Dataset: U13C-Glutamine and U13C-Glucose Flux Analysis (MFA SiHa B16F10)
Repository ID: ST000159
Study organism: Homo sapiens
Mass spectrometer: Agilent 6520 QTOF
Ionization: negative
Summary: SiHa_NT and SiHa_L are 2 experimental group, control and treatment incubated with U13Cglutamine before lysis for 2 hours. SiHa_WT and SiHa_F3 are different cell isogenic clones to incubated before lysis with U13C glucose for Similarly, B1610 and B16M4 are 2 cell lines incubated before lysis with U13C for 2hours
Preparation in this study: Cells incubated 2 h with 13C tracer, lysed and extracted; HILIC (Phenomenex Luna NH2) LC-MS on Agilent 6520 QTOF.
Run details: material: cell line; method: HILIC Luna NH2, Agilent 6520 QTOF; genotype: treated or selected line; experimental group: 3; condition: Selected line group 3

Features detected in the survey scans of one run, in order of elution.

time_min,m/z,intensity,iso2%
32.24,465.156,1.9e3,-
32.24,253.018,1.4e3,-
32.28,790.559,1.8e3,-
32.28,318.143,1.1e3,-
32.29,1025.361,1.0e3,-
32.29,636.212,1.0e3,-
32.31,602.513,1.2e3,-
32.33,444.133,9.7e2,-
32.34,830.625,1.1e3,-
32.36,291.101,1.1e3,-
32.38,442.135,2.1e3,-
32.38,261.056,1.0e3,-
32.39,326.031,1.3e3,-
32.39,791.561,1.1e3,-
32.41,289.057,2.2e3,-
32.41,177.041,1.9e3,-
32.44,682.588,1.9e3,-
32.44,327.025,1.4e3,-
32.44,637.208,1.1e3,-
32.46,345.097,1.1e3,-
32.48,234.922,1.6e3,-
32.49,465.158,1.8e3,-
32.51,289.060,2.2e3,-
32.53,600.512,2.2e3,-
32.53,339.035,1.2e3,-
32.54,636.209,1.1e3,-
32.56,352.857,9.8e2,-
32.58,263.006,2.0e3,-
32.58,310.899,1.3e3,-
32.59,267.146,1.1e3,-
32.63,306.073,1.1e3,-
32.63,272.099,1.0e3,-
32.68,816.576,1.2e3,-
32.71,345.091,1.2e3,-
32.71,332.270,1.1e3,-
32.73,194.936,2.3e3,-
32.73,174.058,1.6e3,-
32.76,875.628,1.1e3,-
32.78,822.587,1.1e3,-
32.79,211.077,2.4e3,-
32.79,275.106,1.9e3,-
32.83,186.972,1.1e3,-
32.84,249.030,2.9e3,-
32.86,270.885,1.4e3,-
32.88,192.071,1.0e3,-
32.93,209.070,1.1e3,-
32.94,138.939,1.2e3,-
32.94,214.914,9.9e2,-
32.96,325.028,2.5e3,-
32.96,270.881,1.3e3,-
32.96,291.098,1.1e3,-
32.98,880.022,1.5e3,-
32.98,150.936,1.1e3,-
33.03,263.011,2.2e3,-
33.04,730.563,1.7e3,-
33.06,389.307,1.2e3,-
33.08,209.068,1.1e3,-
33.09,716.524,1.6e3,-
33.11,274.053,1.2e3,-
33.11,819.579,1.1e3,-
33.11,171.138,1.1e3,-
33.16,233.924,1.7e3,-
33.19,755.575,1.3e3,-
33.19,821.582,1.1e3,-
33.28,723.496,1.1e3,-
33.31,253.020,1.4e3,-
33.31,274.051,1.2e3,-
33.31,192.069,1.1e3,-
33.31,202.052,9.8e2,-
33.34,249.029,2.5e3,-
33.36,334.142,9.8e2,-
33.38,289.059,1.9e3,-
33.41,194.937,2.4e3,-
33.41,435.084,1.6e3,-
33.41,329.094,1.5e3,-
33.41,209.065,1.0e3,-
33.43,270.882,1.4e3,-
33.44,263.008,2.4e3,-
33.44,233.046,2.3e3,-
33.44,389.309,1.3e3,-
33.48,742.539,2.1e3,-
33.49,274.055,1.1e3,-
33.53,263.011,2.0e3,-
33.58,143.109,1.1e3,-
33.59,171.138,1.1e3,-
33.63,465.158,1.4e3,-
33.64,702.518,1.2e3,-
33.66,138.939,1.2e3,-
33.68,291.100,1.1e3,-
33.71,263.007,2.3e3,-
33.71,186.973,1.1e3,-
33.74,327.025,1.1e3,-
33.74,409.240,1.0e3,-
33.76,249.026,2.5e3,-
33.76,234.922,1.3e3,-
33.79,396.864,1.3e3,-
33.79,214.912,1.1e3,-
33.79,274.050,1.1e3,-
33.79,176.929,9.8e2,-
33.81,345.090,1.2e3,-
33.86,261.058,1.2e3,-
33.89,209.069,1.2e3,-
33.93,233.926,1.5e3,-
33.96,253.019,1.4e3,-
33.98,327.022,1.3e3,-
33.98,442.137,1.1e3,-
33.98,291.102,1.1e3,-
33.98,701.519,9.7e2,-
34.01,465.158,1.7e3,-
34.03,261.055,1.1e3,-
34.11,334.141,1.1e3,-
34.14,263.009,2.3e3,-
34.24,150.936,1.1e3,-
34.31,289.060,2.1e3,-
34.31,844.607,1.7e3,-
34.33,227.203,1.2e3,-
34.34,177.042,1.7e3,-
34.36,233.046,2.3e3,-
34.36,409.241,9.8e2,-
34.39,270.880,1.1e3,-
34.41,120.037,1.3e3,-
34.41,327.026,1.2e3,-
34.44,332.267,1.2e3,-
34.48,325.028,2.1e3,-
34.51,209.066,1.0e3,-
34.56,234.923,1.4e3,-
34.56,327.030,9.9e2,-
34.61,186.972,1.2e3,-
34.63,999.927,1.8e3,-
34.68,334.146,1.1e3,-
34.73,209.069,9.7e2,-
34.74,138.938,1.0e3,-
34.81,249.028,2.4e3,-
34.93,327.022,1.2e3,-
